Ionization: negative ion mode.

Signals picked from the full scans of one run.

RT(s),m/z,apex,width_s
2018,532.033,3.5e3,14
2018,629.159,3.4e3,17
2020,913.244,2.5e4,12
2020,443.615,1.6e4,14
2020,981.233,1.0e4,15
2020,955.216,1.0e4,10
2020,1107.199,9.9e3,10
2020,657.077,9.6e3,19
2020,923.205,9.2e3,15
2020,918.347,8.2e3,7
2020,971.450,5.6e3,9
2020,1167.029,4.0e3,7
2020,327.542,2.9e3,22
2020,433.621,2.3e3,7
2021,985.445,2.3e4,11
2021,316.493,1.9e4,11
2021,1169.440,1.8e4,11
2021,949.969,1.0e4,9
2021,949.247,8.7e3,14
2021,1088.532,7.3e3,14
2021,1191.419,7.1e3,9
2021,616.099,6.4e3,25
2021,537.079,6.2e3,19
2021,677.066,5.8e3,19
2021,1031.397,4.4e3,9
2021,326.543,4.1e3,12
2021,728.275,3.0e3,9
2023,1079.427,9.6e3,11
2023,1085.444,9.5e3,9
2023,569.089,7.9e3,20
2023,757.200,5.7e3,18
2023,1007.429,5.7e3,11
2023,1029.395,5.5e3,9
2023,1298.576,4.4e3,6
2023,1099.686,4.2e3,47
2023,547.203,4.1e3,15
2023,508.732,3.9e3,9
2023,1088.215,2.3e3,10
2024,517.126,6.0e3,24
2024,1112.509,5.1e3,10
2024,737.088,4.4e3,16
2024,1148.702,2.8e3,39
2024,609.147,2.5e3,14
2026,537.102,2.3e4,15
2026,561.126,8.6e3,15
2026,1229.144,5.3e3,13
2026,1178.569,3.2e3,10
2026,539.075,2.8e3,13
2026,757.072,2.7e3,13
2027,353.088,2.1e4,21
2027,551.098,2.7e3,10
2029,222.956,4.1e3,143
2029,507.282,3.6e3,12
2029,693.816,2.5e3,10
2029,1094.546,2.3e3,8
2029,221.963,2.2e3,52
2032,619.190,2.6e3,8
2032,728.387,2.3e3,58
2034,934.269,1.4e4,26
2034,655.284,6.8e3,13
2034,732.314,3.5e3,26
2034,1373.631,3.5e3,10
2034,463.256,2.3e3,18
2034,356.934,2.2e3,51
2034,484.078,2.2e3,58
2034,1342.636,2.2e3,13
2036,517.097,6.5e3,36
2036,570.070,4.7e3,182
2036,1180.580,4.2e3,15
2036,1289.606,2.5e3,22
2038,495.115,1.8e4,15
2038,568.073,6.2e3,240
2038,669.080,5.5e3,19
2038,590.055,4.1e3,66
2038,354.937,3.8e3,30
2038,460.914,2.9e3,63
2038,1213.679,2.8e3,52
2038,798.221,2.6e3,14
2038,287.056,2.6e3,19
2038,1049.294,2.5e3,60
2040,1060.502,4.4e3,10
2040,438.932,2.9e3,35
2040,592.051,2.6e3,54
2042,779.316,2.0e4,16
2042,851.358,6.9e3,14
2042,801.300,3.1e3,12
2042,584.112,2.4e3,37
2044,1069.417,4.1e3,12
2044,1421.649,3.7e3,22
2046,787.211,1.0e4,14
2046,1151.225,9.4e3,12
2046,1021.225,2.7e3,10
2046,649.367,2.2e3,36
2046,174.956,2.1e3,52
2048,1387.605,2.7e4,12
2048,953.236,1.9e4,14
2048,716.302,1.9e4,10
2048,465.629,1.3e4,14
2048,999.243,1.2e4,14
2048,1341.596,1.0e4,12
2048,967.230,9.1e3,14
2048,310.422,5.8e3,14
2048,928.862,3.0e3,8
2048,1419.632,2.7e3,12
2048,963.244,2.4e3,14
2048,935.265,2.3e3,12
2048,464.909,2.1e3,26
2050,1455.595,6.5e3,10
2050,707.258,5.4e3,16
2050,162.954,5.0e3,36
2050,1243.601,3.6e3,14
2050,750.296,3.5e3,8
2050,1015.209,3.4e3,12
2052,1209.559,1.5e4,12
2052,543.052,3.9e3,22
2052,659.163,3.8e3,14
2052,691.263,3.4e3,14
2052,459.130,2.8e3,20
2054,301.072,2.7e4,20
2054,577.119,2.6e4,20
2054,531.113,1.7e4,20
2054,503.120,7.6e3,16
2054,593.083,5.3e3,20
2054,231.563,5.2e3,18
2054,599.101,4.2e3,18
2054,751.083,4.0e3,22
2054,822.225,4.0e3,8
2054,1180.581,3.9e3,8
2054,553.157,3.8e3,18
2054,710.320,3.2e3,12
2054,254.566,3.1e3,22
2054,820.305,2.6e3,14
2054,895.255,2.6e3,26
2054,154.376,2.4e3,22
2056,499.102,8.5e3,16
2056,812.236,8.3e3,22
2056,973.265,7.4e3,10
2056,687.317,5.4e3,12
2056,545.049,4.7e3,12
2056,645.106,3.1e3,24
2056,757.200,2.8e3,14
2056,687.089,2.8e3,20
2056,753.079,2.4e3,20
2056,913.242,2.4e3,20
2058,947.248,1.3e4,14
2058,767.316,3.7e3,16
2058,465.271,3.2e3,22
2058,1422.655,3.1e3,22
2060,839.263,2.3e4,12
2060,1459.622,8.5e3,14
2060,1375.639,7.1e3,16
2060,868.215,5.5e3,12
2060,1381.597,4.3e3,8
2060,1411.617,3.7e3,12
2060,780.797,3.4e3,12
2060,266.965,3.2e3,122
2060,398.125,2.4e3,16
2060,728.308,2.3e3,18
2060,930.875,2.2e3,12
2060,350.917,2.2e3,61
2062,1342.622,2.4e4,12
2062,693.814,1.8e4,12
2062,1457.612,1.2e4,21
2062,889.243,7.3e3,14
2062,752.311,4.6e3,18
2062,1410.618,2.4e3,8
2062,829.324,2.4e3,31
2064,426.063,7.2e3,14
2064,646.034,4.2e3,10
2064,775.174,2.4e3,10
2064,202.041,2.2e3,12
2066,472.069,8.5e3,16
2066,1402.594,4.9e3,10
2066,838.203,3.2e3,10
2066,417.094,2.2e3,56
2067,1090.548,1.8e4,16
2067,523.240,2.2e3,12
2069,1240.601,5.9e3,10
2072,897.270,1.3e4,14
2072,511.183,6.8e3,20
2072,839.206,3.0e3,20
2072,1095.526,2.5e3,14
2072,579.170,2.1e3,20
2074,386.125,1.4e4,16
2074,651.158,6.4e3,12
2076,682.172,2.2e3,14
2076,1100.683,2.1e3,37
2078,735.212,4.3e3,18
2078,902.247,3.2e3,12
2078,1387.592,3.0e3,8
2080,667.225,2.5e4,18
2080,917.237,3.5e3,18
2080,478.061,2.4e3,56
2082,804.290,1.6e4,12
2082,1425.549,6.1e3,11
2082,358.655,5.7e3,12
2082,358.906,3.8e3,6
2082,835.357,2.9e3,36
2082,455.193,2.4e3,16
2084,1379.581,1.5e4,12
